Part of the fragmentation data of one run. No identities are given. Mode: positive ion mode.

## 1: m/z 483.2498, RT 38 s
small peaks, <10%: m/z 135.0828 465.3342 465.3586 447.3465 281.1417 129.0509 107.0865
mid-size peaks, 10-50%: m/z 69.0471 415.2110 119.0869
big peaks, >50%: m/z 483.2515

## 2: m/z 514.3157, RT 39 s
small peaks, <10%: m/z 119.0863 124.9900 135.0783 233.0443 497.3589 453.1531 260.0687 368.0136 185.0136 83.0876
mid-size peaks, 10-50%: m/z 100.1136 415.2094 454.1655
big peaks, >50%: m/z 514.3163

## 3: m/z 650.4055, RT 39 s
small peaks, <10%: m/z 387.1802 295.1101 454.1829
mid-size peaks, 10-50%: m/z 236.1527 119.0858 415.2309 281.1461 453.1803 437.1854 432.2327 432.2569
big peaks, >50%: m/z 415.2121 650.4005 219.1747

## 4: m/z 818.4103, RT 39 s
small peaks, <10%: m/z 119.0861 404.2058 281.1389
mid-size peaks, 10-50%: m/z 432.2382 818.4182 387.1858
big peaks, >50%: m/z 415.2118

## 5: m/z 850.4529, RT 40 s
small peaks, <10%: m/z 283.1405
mid-size peaks, 10-50%: m/z 435.2451 433.2426 419.2281 415.2149 119.0875 436.2490 432.2399 120.0889
big peaks, >50%: m/z 417.2184 416.2158 418.2200 850.4584 434.2447

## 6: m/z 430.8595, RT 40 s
small peaks, <10%: m/z 199.1154
mid-size peaks, 10-50%: m/z 135.0798 133.0693 279.1249 133.0605 119.0898 281.1351
big peaks, >50%: m/z 413.1956 415.2104 119.0851

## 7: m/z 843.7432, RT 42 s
small peaks, <10%: m/z 437.1946 429.3250 457.1666 429.2375 416.2149 429.2957 457.1911 433.2253
mid-size peaks, 10-50%: m/z 456.1690 433.2406 455.1719 415.2052
big peaks, >50%: m/z 453.1665

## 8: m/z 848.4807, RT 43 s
small peaks, <10%: m/z 120.0889 281.1384 282.1421 135.0803
mid-size peaks, 10-50%: m/z 433.2422 434.2448 432.2382 119.0858
big peaks, >50%: m/z 416.2159 415.2121 417.2184

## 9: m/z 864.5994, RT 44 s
small peaks, <10%: m/z 450.2353 431.2021 281.1367 450.1646
mid-size peaks, 10-50%: m/z 416.2125 433.2423 449.2441 453.1667 417.2146 119.0856 297.1369 434.2456
big peaks, >50%: m/z 415.2108 432.2365

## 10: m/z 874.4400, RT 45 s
small peaks, <10%: m/z 459.1802 460.1773 459.2530 281.1391 458.1734 814.3271
mid-size peaks, 10-50%: m/z 460.2667 432.2391 119.0863
big peaks, >50%: m/z 443.2072 415.2119 460.2339

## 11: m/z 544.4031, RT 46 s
small peaks, <10%: m/z 327.2534 155.1435 438.1976 127.1144 133.0887
mid-size peaks, 10-50%: m/z 544.4045 527.3762
big peaks, >50%: m/z 355.2835 383.3163

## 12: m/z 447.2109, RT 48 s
small peaks, <10%: m/z 165.0303 297.1227 133.1005 147.1193 135.0819 430.2648 149.0940
mid-size peaks, 10-50%: m/z 119.0856 416.2161 353.1859 391.1394 120.0906
big peaks, >50%: m/z 447.2073 430.2297

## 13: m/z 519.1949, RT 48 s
small peaks, <10%: m/z 416.2134 453.1722 502.2933 415.2070
mid-size peaks, 10-50%: m/z 459.1771 519.1930
big peaks, >50%: m/z 437.1915

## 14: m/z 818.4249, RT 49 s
small peaks, <10%: m/z 119.0857 801.3947 281.1374
mid-size peaks, 10-50%: m/z 415.2111 404.2202 818.4246 432.2384 331.1311
big peaks, >50%: m/z 387.1934

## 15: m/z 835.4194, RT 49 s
small peaks, <10%: m/z 287.1454
mid-size peaks, 10-50%: m/z 835.4238 437.1949
big peaks, >50%: m/z 421.2204

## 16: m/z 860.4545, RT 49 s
small peaks, <10%: m/z 119.0855 445.2455 798.1615 432.2366
mid-size peaks, 10-50%: m/z 415.2102 860.4545
big peaks, >50%: m/z 429.2266 446.2545

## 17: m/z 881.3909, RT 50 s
mid-size peaks, 10-50%: m/z 453.1680 881.3878
big peaks, >50%: m/z 467.1832

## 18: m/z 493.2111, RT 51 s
small peaks, <10%: m/z 476.2992 395.1244 364.1733 175.0150 475.3685 476.2167 275.0642
mid-size peaks, 10-50%: m/z 331.1299 395.1035 433.1566 387.1952 377.0958
big peaks, >50%: m/z 493.2136 451.1635

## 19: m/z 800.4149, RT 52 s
small peaks, <10%: m/z 119.0856 281.1389
mid-size peaks, 10-50%: m/z 432.2391 386.2087 800.4107 313.1208
big peaks, >50%: m/z 415.2110 369.1828

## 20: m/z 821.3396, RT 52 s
small peaks, <10%: m/z 407.1385
big peaks, >50%: m/z 437.1943 453.1678 407.1824

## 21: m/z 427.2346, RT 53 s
small peaks, <10%: m/z 344.9871 322.9779 410.3202 262.9790 283.1771
mid-size peaks, 10-50%: m/z 59.0624
big peaks, >50%: m/z 427.2375

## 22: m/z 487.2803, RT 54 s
small peaks, <10%: m/z 469.3255 361.1354 89.1180 73.0801 343.1237 367.2142 219.1322 119.0861 470.3716 426.9912 416.3581
mid-size peaks, 10-50%: m/z 59.0631 88.1138
big peaks, >50%: m/z 487.2786

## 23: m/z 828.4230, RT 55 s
small peaks, <10%: m/z 432.2357 437.1916 247.1320
mid-size peaks, 10-50%: m/z 828.4307 415.2120 263.1276 119.0860
big peaks, >50%: m/z 414.2266 397.2012

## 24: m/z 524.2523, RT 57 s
small peaks, <10%: m/z 433.1544 387.1942 377.0925 507.2282
mid-size peaks, 10-50%: m/z 395.1025 331.1311 524.2578
big peaks, >50%: m/z 451.1652

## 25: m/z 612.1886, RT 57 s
small peaks, <10%: m/z 117.0106
mid-size peaks, 10-50%: m/z 565.1528 552.1389
big peaks, >50%: m/z 595.1619 612.1877

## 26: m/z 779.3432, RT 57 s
small peaks, <10%: m/z 381.1082
mid-size peaks, 10-50%: m/z 779.3348
big peaks, >50%: m/z 437.1924 365.1364

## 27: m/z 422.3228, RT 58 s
small peaks, <10%: m/z 85.0285
mid-size peaks, 10-50%: m/z 293.0333 175.0144
big peaks, >50%: m/z 405.1601 349.0967 422.3265

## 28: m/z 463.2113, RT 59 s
small peaks, <10%: m/z 365.1341 381.1248 403.2024 422.1613 402.9521 403.0002 256.9561 446.1253 428.2324 239.1308 202.9606
mid-size peaks, 10-50%: m/z 59.0628 422.1823
big peaks, >50%: m/z 463.2142

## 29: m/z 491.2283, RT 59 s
small peaks, <10%: m/z 431.2210 430.9602 104.1091 330.2376 293.2031 280.1305 456.2739 431.2108 474.2878 371.2775 243.2272
mid-size peaks, 10-50%: m/z 59.0637 432.2131
big peaks, >50%: m/z 491.2292

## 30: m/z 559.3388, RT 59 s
small peaks, <10%: m/z 217.1077 557.5440 499.2651 499.2266 455.1877 409.2147 517.1726 499.1933
mid-size peaks, 10-50%: m/z 59.0628 489.1120 409.1688 102.1282
big peaks, >50%: m/z 559.3367 503.1581

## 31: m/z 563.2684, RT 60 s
small peaks, <10%: m/z 459.1771 503.1235 546.3734 503.2117 481.1902 398.9518 503.2813 503.1411 421.1444 335.1351 466.1319 338.9660
mid-size peaks, 10-50%: m/z 59.0639
big peaks, >50%: m/z 563.2689

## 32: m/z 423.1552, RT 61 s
small peaks, <10%: m/z 406.1674 293.0356 328.0116 349.0956 175.0227 294.0417 119.0324 302.0298 85.0311 300.9901 242.9742
mid-size peaks, 10-50%: m/z 346.0212 350.1005
big peaks, >50%: m/z 423.1583

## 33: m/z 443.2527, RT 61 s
small peaks, <10%: m/z 361.3499 357.0148 341.2529 425.3655 135.0823 401.1006
mid-size peaks, 10-50%: m/z 389.3407 407.3405 278.9561
big peaks, >50%: m/z 59.0624

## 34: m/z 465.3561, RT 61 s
small peaks, <10%: m/z 223.1655 69.0431 337.2069 133.0615
mid-size peaks, 10-50%: m/z 401.3403 385.2971 59.0632 429.3252 405.2228 405.0071 337.1875
big peaks, >50%: m/z 465.3521 447.3373 405.1631

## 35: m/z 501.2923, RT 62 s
small peaks, <10%: m/z 419.1838 119.0843 441.1343 415.2228 419.1957 484.3308 440.9684 185.1142 458.9875 442.1280 419.2039 103.0850
mid-size peaks, 10-50%: m/z 59.0626
big peaks, >50%: m/z 501.2993

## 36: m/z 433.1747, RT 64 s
small peaks, <10%: m/z 136.0844 133.0628 391.1670 433.1705 135.0772 135.0849 147.0673 282.1395 415.2240 392.1851
mid-size peaks, 10-50%: m/z 119.0857 392.1652 120.0901
big peaks, >50%: m/z 416.2160

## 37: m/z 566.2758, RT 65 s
small peaks, <10%: m/z 449.1582 450.2216 506.3210 104.1071 506.2419 447.1830 549.2236 549.2842 184.0745 260.9909 162.9478
mid-size peaks, 10-50%: m/z 493.1725 507.2466
big peaks, >50%: m/z 566.2834

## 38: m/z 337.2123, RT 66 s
small peaks, <10%: m/z 279.0956 216.9496 159.1161 105.0829 187.1097 256.9625 217.0347 214.9584 119.0879 98.9742 59.0834
mid-size peaks, 10-50%: m/z 133.0645
big peaks, >50%: m/z 337.2117 59.0627

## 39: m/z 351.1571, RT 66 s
small peaks, <10%: m/z 231.0742 119.0910
mid-size peaks, 10-50%: m/z 319.2203 319.2325 333.2825 291.1609 277.1761
big peaks, >50%: m/z 277.0868 193.0626

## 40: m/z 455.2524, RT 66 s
small peaks, <10%: m/z 59.0882 348.9778
big peaks, >50%: m/z 59.0625 455.2506

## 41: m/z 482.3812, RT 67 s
small peaks, <10%: m/z 464.3079 429.0814 482.3801 331.2501 279.2255 387.3212 133.0845 281.0481
mid-size peaks, 10-50%: m/z 465.3557 429.3364 447.3482 401.3373 283.1779
big peaks, >50%: m/z 184.0730

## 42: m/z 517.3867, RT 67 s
small peaks, <10%: m/z 127.1102 435.1628 415.2064 146.9836 128.1150 155.1479 456.9424
mid-size peaks, 10-50%: m/z 355.2836 458.2335 327.2513 457.2266 517.3936
big peaks, >50%: m/z 356.2870 328.2552

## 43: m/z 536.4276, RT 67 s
small peaks, <10%: m/z 519.3948 105.0689
mid-size peaks, 10-50%: m/z 393.0869 449.1445 223.1697 277.2144 465.3651 449.1746 405.3060 483.3757 413.1546 279.1189
big peaks, >50%: m/z 519.2358 501.3910

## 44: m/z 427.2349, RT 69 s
small peaks, <10%: m/z 289.1592 262.9822 262.8941 366.9525 89.1253 329.1239 315.1746
mid-size peaks, 10-50%: m/z 59.0620 344.9806
big peaks, >50%: m/z 427.2320

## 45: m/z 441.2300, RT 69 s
small peaks, <10%: m/z 89.0590 214.9479
mid-size peaks, 10-50%: m/z 424.3379 377.3364 59.0636 119.0845 283.1762 405.3368
big peaks, >50%: m/z 441.2304

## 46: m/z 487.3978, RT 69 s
small peaks, <10%: m/z 398.3487
mid-size peaks, 10-50%: m/z 153.1268 167.1057 405.1990 469.3324 263.2432 245.2214 470.4292 470.2425 134.0747
big peaks, >50%: m/z 452.3707 434.3663 416.3591 281.2426

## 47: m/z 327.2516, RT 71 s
small peaks, <10%: m/z 153.0677 168.0570 266.9996 207.1043 98.9840 159.1210 135.1131 310.2155
mid-size peaks, 10-50%: m/z 57.0722 215.0248 127.1100 233.0340 152.0639
big peaks, >50%: m/z 327.2500

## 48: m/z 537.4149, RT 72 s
mid-size peaks, 10-50%: m/z 394.0817 466.3472 520.2249 361.2785 393.0835 520.2543 496.1642 477.2775 466.4036 450.1584
big peaks, >50%: m/z 502.4022 519.3922 520.4034 501.3890

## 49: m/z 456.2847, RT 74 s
small peaks, <10%: m/z 439.3376 403.3185 279.2315 256.9587 60.0669 397.1871 98.0951 239.1522 438.2608 397.2082
mid-size peaks, 10-50%: m/z 59.0621 156.1375 421.3355
big peaks, >50%: m/z 456.2858

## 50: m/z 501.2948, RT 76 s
small peaks, <10%: m/z 471.2305 419.1773 470.7370 420.9679 320.1932 441.0240 433.1341 280.1422 67.0581
mid-size peaks, 10-50%: m/z 59.0623
big peaks, >50%: m/z 501.2948

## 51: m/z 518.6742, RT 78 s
mid-size peaks, 10-50%: m/z 184.0747 355.2835 328.2573 483.3199 415.2141 459.2556 501.2990 329.2632 455.1878 473.2017 483.3512
big peaks, >50%: m/z 356.2877 357.2855 327.2551

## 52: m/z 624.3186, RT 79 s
small peaks, <10%: m/z 262.0831 564.2466 566.3257 203.0086 104.1071 521.2225
mid-size peaks, 10-50%: m/z 483.2466 503.1894 461.2033 564.3043
big peaks, >50%: m/z 542.3226 624.3233

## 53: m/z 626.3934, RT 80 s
small peaks, <10%: m/z 550.3281 626.3842 523.2071 564.3071 521.3580 609.4856 510.2874 485.2629 544.3421 104.1056
mid-size peaks, 10-50%: m/z 461.2030 184.0719 566.3047
big peaks, >50%: m/z 568.3386

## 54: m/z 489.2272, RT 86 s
small peaks, <10%: m/z 431.1644 299.2188 105.0718 456.0529 355.3000 472.2789
mid-size peaks, 10-50%: m/z 59.0617 327.2495 416.2185
big peaks, >50%: m/z 489.2289 328.2566

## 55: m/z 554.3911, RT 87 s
small peaks, <10%: m/z 478.3291
mid-size peaks, 10-50%: m/z 554.3943
big peaks, >50%: m/z 496.3416 184.0732

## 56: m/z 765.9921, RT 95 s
mid-size peaks, 10-50%: m/z 765.9838 459.2465
big peaks, >50%: m/z 518.3180

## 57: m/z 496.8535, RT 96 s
small peaks, <10%: m/z 124.9999 313.2742 86.0978 494.7514
mid-size peaks, 10-50%: m/z 478.3300 104.1080
big peaks, >50%: m/z 184.0732

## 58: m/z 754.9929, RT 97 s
small peaks, <10%: m/z 478.3291 184.0730 104.1071
mid-size peaks, 10-50%: m/z 754.9916 459.2483
big peaks, >50%: m/z 518.3207 496.3385

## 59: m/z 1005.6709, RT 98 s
small peaks, <10%: m/z 496.3420 502.3504 497.3425 510.3623 459.2538 534.2963 519.3226 945.5209 536.2947 996.6772 104.1086
mid-size peaks, 10-50%: m/z 997.6755 518.3207
big peaks, >50%: m/z 1005.6760

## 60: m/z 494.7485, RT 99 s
small peaks, <10%: m/z 165.0335
mid-size peaks, 10-50%: m/z 449.2063 477.2178 431.1902 104.1073 229.0042 476.3494 166.0649 477.3588 458.3806
big peaks, >50%: m/z 184.0716 435.1651

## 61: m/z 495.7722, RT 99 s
small peaks, <10%: m/z 124.9979 419.2552 313.2709 86.0968
mid-size peaks, 10-50%: m/z 478.3272 104.1072
big peaks, >50%: m/z 184.0727

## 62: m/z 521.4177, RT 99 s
small peaks, <10%: m/z 503.3237 503.4253 467.3834 391.3586
mid-size peaks, 10-50%: m/z 184.0719 519.3276 503.4036 461.2534 485.4017 518.3240 104.1068 504.2361
big peaks, >50%: m/z 521.4202 462.2545

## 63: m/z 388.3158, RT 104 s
mid-size peaks, 10-50%: m/z 371.2249
big peaks, >50%: m/z 59.0627 388.3161

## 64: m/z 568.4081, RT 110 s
small peaks, <10%: m/z 492.3402 509.2610 508.2752
mid-size peaks, 10-50%: m/z 184.0728 568.4080
big peaks, >50%: m/z 510.3540

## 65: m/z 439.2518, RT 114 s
small peaks, <10%: m/z 320.1980
mid-size peaks, 10-50%: m/z 379.2172 337.2047 439.2499
big peaks, >50%: m/z 319.1946

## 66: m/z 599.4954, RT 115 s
mid-size peaks, 10-50%: m/z 337.2043
big peaks, >50%: m/z 319.1934

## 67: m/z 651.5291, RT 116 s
small peaks, <10%: m/z 511.3241 468.1555 184.0750 595.2625 634.3139 634.3484 163.1111 371.2460 219.1754
mid-size peaks, 10-50%: m/z 59.0627
big peaks, >50%: m/z 651.5267

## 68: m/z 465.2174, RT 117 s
small peaks, <10%: m/z 313.1275 223.1456 225.0720 281.1171 167.0607 131.0876 281.1052
mid-size peaks, 10-50%: m/z 465.2189 220.1236 237.1634 119.0857 197.0751
big peaks, >50%: m/z 235.1478 331.1468

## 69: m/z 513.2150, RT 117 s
small peaks, <10%: m/z 184.0711
mid-size peaks, 10-50%: m/z 513.2139
big peaks, >50%: m/z 457.1510

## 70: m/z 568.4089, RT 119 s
small peaks, <10%: m/z 492.3456
mid-size peaks, 10-50%: m/z 568.4102 184.0720
big peaks, >50%: m/z 510.3568

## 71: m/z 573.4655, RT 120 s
small peaks, <10%: m/z 374.2335 383.3098 372.2248 457.1654 356.2877 412.3477 133.0879 411.3418 532.1705 89.0633 372.2403
mid-size peaks, 10-50%: m/z 373.2299 384.3199
big peaks, >50%: m/z 573.4672

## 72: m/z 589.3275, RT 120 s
small peaks, <10%: m/z 531.2649 339.2500
mid-size peaks, 10-50%: m/z 59.0630
big peaks, >50%: m/z 589.3277

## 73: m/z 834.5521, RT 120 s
small peaks, <10%: m/z 504.3434 554.3325 511.3672 435.1692 817.3199 554.3027 533.3458 554.3616
mid-size peaks, 10-50%: m/z 473.2608 451.2253
big peaks, >50%: m/z 834.5536 532.3344

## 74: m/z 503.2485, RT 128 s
mid-size peaks, 10-50%: m/z 447.1920 420.9823 323.2412 313.1171 227.0428
big peaks, >50%: m/z 503.2557

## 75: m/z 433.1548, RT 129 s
small peaks, <10%: m/z 215.1418 244.9967 147.1168 147.0203 57.0719 213.1615 243.1740
mid-size peaks, 10-50%: m/z 377.0904 321.0271 335.1757 223.0515 279.1139 271.2055
big peaks, >50%: m/z 433.1524

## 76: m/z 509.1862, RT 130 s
small peaks, <10%: m/z 435.1541 223.0506 436.1535 321.0292 397.0609 184.0735 104.1091
mid-size peaks, 10-50%: m/z 492.2235 453.1223 379.0984 380.0970 436.1695 324.0344
big peaks, >50%: m/z 509.1865

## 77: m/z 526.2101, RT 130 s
small peaks, <10%: m/z 223.0533 526.2083 397.0610 186.0772 279.1116 335.1777
mid-size peaks, 10-50%: m/z 184.0726 453.1203 185.0772
big peaks, >50%: m/z 509.1827

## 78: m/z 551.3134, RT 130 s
small peaks, <10%: m/z 533.2781 400.2110 133.0649 399.2040 265.1338 264.1302 414.1909
mid-size peaks, 10-50%: m/z 119.0859 120.0898 551.3142
big peaks, >50%: m/z 534.2828

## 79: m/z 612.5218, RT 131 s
small peaks, <10%: m/z 553.2578 391.3565 405.3728 375.3654 279.2290 525.3670 552.4405 541.4633 403.3550
mid-size peaks, 10-50%: m/z 559.4714 612.5234 435.3458
big peaks, >50%: m/z 577.4769 595.4930

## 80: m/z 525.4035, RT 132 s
small peaks, <10%: m/z 507.3637 124.9994
mid-size peaks, 10-50%: m/z 185.0760
big peaks, >50%: m/z 184.0734

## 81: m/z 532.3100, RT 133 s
small peaks, <10%: m/z 412.1819 134.0674 473.2648 263.1272 411.1822 397.2023 307.1161 236.1510 264.1329 308.1204
mid-size peaks, 10-50%: m/z 120.0890 133.0640 398.2045
big peaks, >50%: m/z 119.0857

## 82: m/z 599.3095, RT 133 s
small peaks, <10%: m/z 397.1978 263.1205 219.1763 133.0623 321.2658 307.1163 111.0909
mid-size peaks, 10-50%: m/z 119.0857 582.2394 69.0468 581.4572 539.3161
big peaks, >50%: m/z 599.3051 531.2679

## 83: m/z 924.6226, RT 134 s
small peaks, <10%: m/z 546.3570 548.3029 531.2634
mid-size peaks, 10-50%: m/z 195.1230 924.6204
big peaks, >50%: m/z 394.3531 377.3243

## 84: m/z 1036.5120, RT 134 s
small peaks, <10%: m/z 397.2004
mid-size peaks, 10-50%: m/z 548.2986 1036.5087
big peaks, >50%: m/z 531.2715

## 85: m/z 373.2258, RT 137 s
small peaks, <10%: m/z 315.1642 313.1923 271.9361 264.2422 141.0020 122.1100 95.0871
mid-size peaks, 10-50%: m/z 355.2214 313.2049 338.2791 264.2354 355.2845
big peaks, >50%: m/z 295.1990 356.2920

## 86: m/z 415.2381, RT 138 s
small peaks, <10%: m/z 373.2221 331.2117 119.0850
mid-size peaks, 10-50%: m/z 313.2045 355.2163
big peaks, >50%: m/z 295.1941

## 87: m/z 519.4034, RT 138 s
small peaks, <10%: m/z 356.2867 295.1899 301.2107 502.2111 429.2648 321.2277 433.1848 128.1179 104.1091
mid-size peaks, 10-50%: m/z 459.1974 460.2761 239.1613 501.3989
big peaks, >50%: m/z 519.4039

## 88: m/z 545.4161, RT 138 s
small peaks, <10%: m/z 527.4110 485.1277 104.1067 487.2800 528.4033 156.1464 328.2550 463.2086
mid-size peaks, 10-50%: m/z 383.3159 486.2661 515.8025
big peaks, >50%: m/z 356.2873 384.3174 355.2844

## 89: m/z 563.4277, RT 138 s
small peaks, <10%: m/z 105.1117 507.2994 339.2553 283.1862 488.2949 561.5480 528.4228
mid-size peaks, 10-50%: m/z 104.1069 503.2431
big peaks, >50%: m/z 504.2581 563.4237

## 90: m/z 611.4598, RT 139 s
small peaks, <10%: m/z 184.0726 594.4799 313.2069 576.4750 506.3657 279.2343 558.4584
mid-size peaks, 10-50%: m/z 295.1933 551.4370
big peaks, >50%: m/z 524.3701

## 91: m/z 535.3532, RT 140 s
small peaks, <10%: m/z 341.3035 490.3173
mid-size peaks, 10-50%: m/z 487.2821 184.0739 506.3578 104.1082
big peaks, >50%: m/z 524.3713 535.3586

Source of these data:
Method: positive mode
Run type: pooled QC
Project: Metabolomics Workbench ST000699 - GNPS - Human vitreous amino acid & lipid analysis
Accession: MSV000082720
